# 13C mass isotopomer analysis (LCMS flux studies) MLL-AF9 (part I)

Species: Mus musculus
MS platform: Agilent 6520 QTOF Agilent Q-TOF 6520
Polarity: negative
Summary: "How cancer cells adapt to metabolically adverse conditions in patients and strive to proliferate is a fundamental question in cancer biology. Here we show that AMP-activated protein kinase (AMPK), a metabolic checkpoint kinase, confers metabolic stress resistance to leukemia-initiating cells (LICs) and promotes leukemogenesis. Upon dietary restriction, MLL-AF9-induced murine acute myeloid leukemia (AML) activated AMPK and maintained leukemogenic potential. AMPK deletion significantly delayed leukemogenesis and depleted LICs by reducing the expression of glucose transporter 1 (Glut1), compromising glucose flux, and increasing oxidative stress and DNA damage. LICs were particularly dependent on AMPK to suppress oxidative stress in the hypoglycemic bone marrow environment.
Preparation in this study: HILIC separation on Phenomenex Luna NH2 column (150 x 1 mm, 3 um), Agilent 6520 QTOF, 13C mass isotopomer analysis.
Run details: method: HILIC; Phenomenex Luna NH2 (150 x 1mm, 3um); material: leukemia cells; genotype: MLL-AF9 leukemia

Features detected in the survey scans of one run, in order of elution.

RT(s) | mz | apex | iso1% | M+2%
933 | 134.045 | 5.7e3 | - | -
933 | 653.136 | 4.2e3 | 30 | 17
933 | 368.036 | 2.7e3 | - | -
933 | 408.023 | 1.6e3 | - | -
933 | 291.085 | 1.6e3 | - | -
933 | 1062.168 | 1.2e3 | - | -
934 | 516.052 | 3.9e3 | - | -
934 | 697.132 | 3.0e3 | - | -
934 | 509.122 | 2.9e3 | 45 | -
934 | 419.989 | 2.6e3 | - | -
934 | 1019.252 | 2.4e3 | 44 | 25
934 | 1040.178 | 2.4e3 | - | -
934 | 461.972 | 2.3e3 | - | -
934 | 463.969 | 2.0e3 | - | -
934 | 263.005 | 2.0e3 | - | -
934 | 428.052 | 1.5e3 | - | -
934 | 731.069 | 1.5e3 | - | -
934 | 1041.194 | 1.3e3 | 51 | -
935 | 450.029 | 1.6e3 | - | -
935 | 444.025 | 1.5e3 | - | -
935 | 773.059 | 1.3e3 | - | -
936 | 288.945 | 2.2e3 | - | -
936 | 669.290 | 1.3e3 | 51 | -
937 | 148.991 | 1.6e3 | - | -
937 | 601.322 | 1.5e3 | 49 | -
937 | 238.020 | 1.4e3 | - | -
938 | 948.400 | 4.0e3 | 49 | 26
938 | 115.003 | 3.8e3 | - | -
938 | 218.016 | 1.7e3 | - | -
938 | 120.012 | 1.7e3 | - | -
939 | 668.787 | 1.5e3 | 45 | -
940 | 423.030 | 1.6e3 | - | -
941 | 327.028 | 1.7e3 | - | -
941 | 209.932 | 1.3e3 | - | -
941 | 520.110 | 1.3e3 | - | -
942 | 234.920 | 2.3e3 | - | -
942 | 235.180 | 2.1e3 | - | -
942 | 845.357 | 1.7e3 | 45 | 31
942 | 816.382 | 1.6e3 | - | -
942 | 173.103 | 1.5e3 | - | -
942 | 195.032 | 1.5e3 | - | -
942 | 155.946 | 1.3e3 | - | -
942 | 817.372 | 1.3e3 | 71 | -
943 | 286.910 | 4.4e3 | - | -
943 | 312.907 | 4.1e3 | - | -
943 | 85.029 | 2.2e3 | - | -
943 | 160.840 | 1.8e3 | - | -
943 | 162.838 | 1.8e3 | - | -
943 | 503.266 | 1.6e3 | - | -
943 | 274.051 | 1.5e3 | - | -
943 | 311.908 | 1.3e3 | - | -
943 | 489.275 | 1.3e3 | - | -
944 | 247.040 | 5.8e3 | - | -
944 | 519.108 | 2.9e3 | - | -
944 | 134.864 | 2.4e3 | - | -
944 | 132.867 | 2.0e3 | - | -
944 | 276.930 | 2.0e3 | - | -
944 | 328.056 | 2.0e3 | - | -
944 | 272.019 | 1.6e3 | - | -
944 | 521.106 | 1.6e3 | - | -
944 | 465.157 | 1.3e3 | - | -
944 | 513.291 | 1.2e3 | - | -
945 | 210.930 | 5.1e3 | - | -
945 | 249.033 | 3.3e3 | - | -
946 | 810.735 | 4.5e3 | 129 | -
946 | 443.130 | 3.4e3 | 32 | -
946 | 259.920 | 2.4e3 | - | -
946 | 197.807 | 2.3e3 | - | -
946 | 214.912 | 1.7e3 | - | -
946 | 271.156 | 1.7e3 | - | -
946 | 261.062 | 1.4e3 | - | -
946 | 515.284 | 1.4e3 | - | -
947 | 136.935 | 3.1e3 | - | -
947 | 405.154 | 2.3e3 | - | -
948 | 233.923 | 2.3e3 | - | -
948 | 260.917 | 1.9e3 | - | -
948 | 470.254 | 1.5e3 | 42 | -
948 | 271.099 | 1.3e3 | - | -
948 | 313.907 | 1.2e3 | - | -
948 | 626.049 | 1.2e3 | - | -
949 | 257.923 | 3.3e3 | - | -
949 | 314.905 | 2.0e3 | - | -
950 | 119.034 | 2.7e3 | - | -
950 | 501.260 | 1.5e3 | - | -
950 | 288.941 | 1.4e3 | - | -
950 | 329.090 | 1.2e3 | - | -
950 | 515.278 | 1.2e3 | - | -
951 | 578.236 | 2.3e3 | 67 | -
951 | 304.060 | 2.2e3 | - | -
951 | 288.907 | 2.0e3 | - | -
951 | 649.099 | 1.9e3 | 30 | 41
951 | 178.841 | 1.4e3 | - | -
951 | 1157.482 | 1.3e3 | 72 | -
952 | 655.108 | 2.7e3 | 29 | -
952 | 487.278 | 2.1e3 | - | -
952 | 635.248 | 2.1e3 | - | -
952 | 554.122 | 2.0e3 | - | -
952 | 345.088 | 1.9e3 | - | -
952 | 775.360 | 1.4e3 | 83 | -
952 | 143.046 | 1.3e3 | - | -
